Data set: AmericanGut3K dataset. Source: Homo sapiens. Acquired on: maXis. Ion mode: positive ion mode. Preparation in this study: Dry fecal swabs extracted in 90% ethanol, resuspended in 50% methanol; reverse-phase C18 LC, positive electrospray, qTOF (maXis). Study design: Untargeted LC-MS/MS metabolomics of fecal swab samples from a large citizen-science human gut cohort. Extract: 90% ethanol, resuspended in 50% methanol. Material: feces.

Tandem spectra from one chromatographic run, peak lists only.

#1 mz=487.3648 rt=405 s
m/z: 109.9674,158.9108,230.9829,273.1644,290.7985,438.9818,441.2140,447.3003,481.0400,487.3607
rel_int: 7,4,6,4,7,5,4,7,5,100

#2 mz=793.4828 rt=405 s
m/z: 133.0840,158.1274,357.8929,475.9954,601.1843,646.7518,677.3869,747.4863,789.5168,793.4896
rel_int: 8,9,9,8,8,8,8,19,9,100

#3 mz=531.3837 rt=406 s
m/z: 200.1595,209.9451,309.8133,329.2670,366.8335,415.2269,456.9537,468.7539,513.0120,531.3856
rel_int: 5,5,4,4,4,4,4,5,4,100

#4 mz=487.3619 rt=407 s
m/z: 136.0072,137.9869,208.1208,263.0670,304.0691,334.8099,432.1769,468.7043,484.7317,487.3601
rel_int: 5,3,10,5,7,4,6,6,3,100

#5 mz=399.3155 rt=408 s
m/z: 101.1019,127.0760,166.9163,191.0707,245.2264,273.1674,299.1615,346.9848,367.0024,397.3239
rel_int: 56,56,53,58,51,78,47,73,53,100

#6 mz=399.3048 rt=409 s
m/z: 92.9195,135.1197,203.9334,309.9554,358.9906,361.1735,368.2819,377.0023,397.3228,399.3066
rel_int: 4,4,5,3,7,4,7,4,10,100

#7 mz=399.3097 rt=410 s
m/z: 115.9589,149.0563,170.9451,228.9979,299.1614,303.1945,351.8586,365.1648,376.9968,399.3104
rel_int: 8,5,5,6,5,4,5,4,4,100

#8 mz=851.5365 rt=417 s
m/z: 164.9170,304.2100,405.0892,430.9969,452.2251,747.5062,748.4888,757.5566,847.6194,851.5333
rel_int: 8,8,8,7,10,12,11,9,8,100

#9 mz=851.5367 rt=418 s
m/z: 87.0450,233.1705,373.9950,385.2786,424.7878,805.5301,808.0087,847.5743,849.5751,851.5372
rel_int: 11,7,7,7,10,17,7,9,9,100

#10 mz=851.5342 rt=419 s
m/z: 89.0220,185.0058,354.2348,398.2380,473.2724,805.5240,805.5741,807.5294,847.5855,851.5312
rel_int: 5,5,7,5,5,5,6,7,7,100

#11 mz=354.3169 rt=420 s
m/z: 85.1028,108.0518,111.1155,131.0900,313.2899,331.3019,332.3096,333.3117,349.3140,354.3204
rel_int: 18,17,18,33,45,100,35,15,21,40

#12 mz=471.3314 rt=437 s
m/z: 133.0860,237.1396,282.0775,318.7925,331.7436,353.2543,409.3085,417.2997,444.2279,471.3321
rel_int: 12,11,14,11,9,11,11,9,12,100

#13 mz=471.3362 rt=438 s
m/z: 153.0645,185.0984,198.9910,284.1888,313.1899,327.7871,417.3276,418.0272,469.3798,471.3292
rel_int: 8,8,9,8,10,7,7,8,9,100

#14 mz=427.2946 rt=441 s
m/z: 143.1103,227.1298,241.1539,307.9281,313.0263,363.0572,424.9218,425.2900
rel_int: 79,90,100,86,90,72,59,100

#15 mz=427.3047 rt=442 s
m/z: 141.0545,195.0706,353.2634,382.3045,383.7744,405.2565,407.1811,410.1620,425.2863,427.2983
rel_int: 10,6,6,6,6,7,7,7,6,100

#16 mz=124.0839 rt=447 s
m/z: 123.0884,123.1168,124.0401,124.0879
rel_int: 5,6,5,100

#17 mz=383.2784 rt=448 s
m/z: 143.0107,144.9419,282.2931,301.0121,305.2516,324.2594,330.2993,331.2644,381.2293,383.2727
rel_int: 19,7,8,11,12,11,12,11,7,100

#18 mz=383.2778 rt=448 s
m/z: 87.0450,114.0076,143.0100,167.0618,199.0521,203.1302,320.0233,336.3290,355.3194,383.2744
rel_int: 15,6,15,6,8,6,7,6,7,100

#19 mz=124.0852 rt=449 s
m/z: 123.0922,124.0410,124.0870
rel_int: 4,11,100

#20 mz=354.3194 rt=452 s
m/z: 99.0649,117.0708,147.0839,149.0995,161.1043,313.2866,331.3009,332.3092,338.3439,354.3215
rel_int: 7,9,9,7,9,8,100,51,9,69

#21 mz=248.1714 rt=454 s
m/z: 124.0611,124.0872,125.0911,126.1261,148.0863,165.1136,189.1188,206.1329,212.1419,225.0357
rel_int: 5,100,10,3,15,6,5,4,4,4

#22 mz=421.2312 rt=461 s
m/z: 89.0579,123.0764,146.9815,223.1167,241.1047,322.1482,337.1272,405.3535,419.2780,421.2276
rel_int: 9,9,15,25,13,12,9,12,10,100

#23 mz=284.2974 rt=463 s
m/z: 88.0740,101.0559,152.1428,156.0111,167.1324,204.8808,241.8626,242.2876,250.9137,284.2967
rel_int: 6,6,7,7,11,6,8,6,7,100

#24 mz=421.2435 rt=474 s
m/z: 203.1218,213.0912,375.2433,377.3287,407.1927,419.3425
rel_int: 53,55,100,36,79,53

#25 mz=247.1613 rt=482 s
m/z: 80.9472,124.0857,125.0849,134.9796,146.1149,148.0869,165.1158,189.1091,206.1290,221.2361
rel_int: 6,100,8,9,10,19,8,5,9,6

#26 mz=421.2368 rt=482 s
m/z: 117.0545,221.0643,223.1175,321.1457,322.1433,377.3261,378.2623,419.1206,419.3013,421.2341
rel_int: 7,10,7,13,7,7,10,7,7,100

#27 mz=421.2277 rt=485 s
m/z: 85.1027,146.9794,153.0774,222.0594,223.1157,252.0388,321.1422,360.1881,362.0635,405.2198
rel_int: 58,100,52,46,36,36,86,46,64,56

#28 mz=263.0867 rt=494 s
m/z: 124.0881,153.1428,158.0495,190.0599,193.1617,205.0752,206.0854,235.0911,236.0957,261.1312
rel_int: 29,87,61,61,29,43,57,100,29,43

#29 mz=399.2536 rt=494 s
m/z: 89.0521,199.0448,199.0734,200.0771,299.1664,300.1563,346.9895,367.2752,397.0941,399.2516
rel_int: 8,7,45,14,100,17,9,8,9,82

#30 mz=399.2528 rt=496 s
m/z: 89.0638,134.0340,151.9824,199.0731,200.0761,243.1126,299.1633,300.1673,389.0365,399.2556
rel_int: 16,9,9,72,12,9,94,37,13,100
